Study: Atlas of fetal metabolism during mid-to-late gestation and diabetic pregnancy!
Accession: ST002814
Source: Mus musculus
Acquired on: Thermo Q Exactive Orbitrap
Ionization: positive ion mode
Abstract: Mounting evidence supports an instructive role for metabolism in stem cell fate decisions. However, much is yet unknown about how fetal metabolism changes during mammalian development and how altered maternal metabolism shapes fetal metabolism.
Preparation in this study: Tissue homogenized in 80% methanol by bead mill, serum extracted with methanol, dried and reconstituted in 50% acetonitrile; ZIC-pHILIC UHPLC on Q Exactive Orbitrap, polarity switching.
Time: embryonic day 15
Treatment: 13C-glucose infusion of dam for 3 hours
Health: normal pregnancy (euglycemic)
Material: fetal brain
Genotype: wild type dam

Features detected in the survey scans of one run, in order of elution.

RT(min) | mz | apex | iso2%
9.62 | 186.1122 | 9.1e3 | -
9.62 | 113.0711 | 9.1e3 | -
9.62 | 150.1204 | 8.6e3 | -
9.67 | 621.4430 | 1.5e5 | -
9.67 | 225.0155 | 1.1e5 | -
9.67 | 621.0668 | 6.0e4 | -
9.67 | 284.0830 | 4.9e4 | -
9.67 | 212.0763 | 4.3e4 | -
9.67 | 212.0537 | 3.8e4 | -
9.67 | 281.0731 | 3.8e4 | -
9.67 | 768.0312 | 2.5e4 | -
9.67 | 267.0564 | 2.2e4 | -
9.67 | 790.0058 | 1.5e4 | -
9.67 | 195.9769 | 1.2e4 | -
9.67 | 175.1075 | 7.6e3 | -
9.73 | 277.1024 | 1.4e5 | -
9.73 | 283.0183 | 8.7e4 | -
9.73 | 529.9862 | 7.8e4 | -
9.73 | 744.0811 | 5.9e4 | -
9.73 | 551.9510 | 3.9e4 | -
9.73 | 383.2166 | 3.9e4 | -
9.73 | 462.1932 | 3.2e4 | -
9.73 | 262.1388 | 3.1e4 | -
9.73 | 484.2752 | 2.7e4 | -
9.73 | 372.5439 | 2.3e4 | -
9.73 | 257.1529 | 1.8e4 | -
9.73 | 649.9295 | 1.7e4 | -
9.73 | 827.7532 | 1.6e4 | -
9.73 | 258.6623 | 1.5e4 | -
9.73 | 993.5049 | 1.4e4 | -
9.78 | 212.1293 | 1.8e5 | -
9.78 | 290.1451 | 8.9e4 | -
9.78 | 265.0555 | 5.9e4 | -
9.78 | 221.1489 | 5.6e4 | -
9.78 | 247.0934 | 1.5e4 | -
9.78 | 175.1691 | 1.4e4 | -
9.78 | 93.0654 | 1.1e4 | -
9.78 | 173.1169 | 1.1e4 | -
9.78 | 118.1005 | 8.0e3 | -
9.83 | 304.1608 | 1.9e5 | -
9.83 | 276.1548 | 1.3e5 | -
9.83 | 133.1245 | 8.3e4 | -
9.83 | 812.0917 | 3.4e4 | -
9.83 | 386.2310 | 2.5e4 | -
9.83 | 655.1690 | 2.0e4 | -
9.83 | 681.3545 | 1.4e4 | -
9.83 | 175.0827 | 1.3e4 | -
9.83 | 245.0774 | 1.2e4 | -
9.83 | 175.1183 | 1.1e4 | -
9.83 | 206.1022 | 1.0e4 | -
9.89 | 336.1392 | 1.7e5 | -
9.89 | 609.1873 | 1.3e5 | -
9.89 | 350.1548 | 1.3e5 | -
9.89 | 516.1846 | 9.6e4 | -
9.89 | 488.1630 | 8.4e4 | -
9.89 | 287.0868 | 8.2e4 | -
9.89 | 647.1430 | 6.9e4 | -
9.89 | 626.2139 | 6.0e4 | -
9.89 | 424.1550 | 5.5e4 | -
9.89 | 142.9479 | 5.3e4 | -
9.89 | 322.1235 | 5.0e4 | -
9.89 | 158.0441 | 3.7e4 | -
9.89 | 446.1159 | 3.3e4 | -
9.89 | 547.1634 | 2.9e4 | -
9.89 | 612.1795 | 2.8e4 | -
9.89 | 394.1448 | 2.8e4 | -
9.89 | 88.0390 | 2.7e4 | -
9.89 | 447.0376 | 2.5e4 | -
9.89 | 269.0762 | 1.7e4 | -
9.89 | 332.0531 | 1.2e4 | -
9.94 | 404.0245 | 2.2e5 | -
9.94 | 475.2024 | 2.0e5 | -
9.94 | 290.0976 | 9.5e4 | -
9.94 | 192.0500 | 8.2e4 | -
9.94 | 187.0000 | 3.6e4 | -
9.94 | 349.0612 | 3.5e4 | -
9.94 | 150.0670 | 3.3e4 | -
9.94 | 426.0064 | 3.0e4 | -
9.94 | 204.0268 | 1.8e4 | -
9.94 | 206.0549 | 1.5e4 | -
9.94 | 164.9298 | 1.2e4 | -
9.99 | 366.1498 | 1.9e5 | -
9.99 | 212.1754 | 1.8e5 | -
9.99 | 315.1576 | 1.7e5 | -
9.99 | 340.0798 | 4.9e4 | -
9.99 | 231.0372 | 3.4e4 | -
9.99 | 214.0103 | 3.2e4 | -
9.99 | 342.2012 | 3.0e4 | -
9.99 | 554.1406 | 2.8e4 | -
9.99 | 395.0858 | 2.5e4 | -
9.99 | 184.1386 | 2.1e4 | -
9.99 | 235.1687 | 1.3e4 | -
9.99 | 76.0398 | 1.0e4 | -
9.99 | 282.2209 | 9.5e3 | -
10.05 | 291.0818 | 5.5e4 | -
10.05 | 399.1437 | 5.0e4 | -
10.05 | 828.4223 | 4.5e4 | -
10.05 | 212.0516 | 3.5e4 | -
10.05 | 212.1349 | 3.2e4 | -
10.05 | 237.1956 | 3.0e4 | -
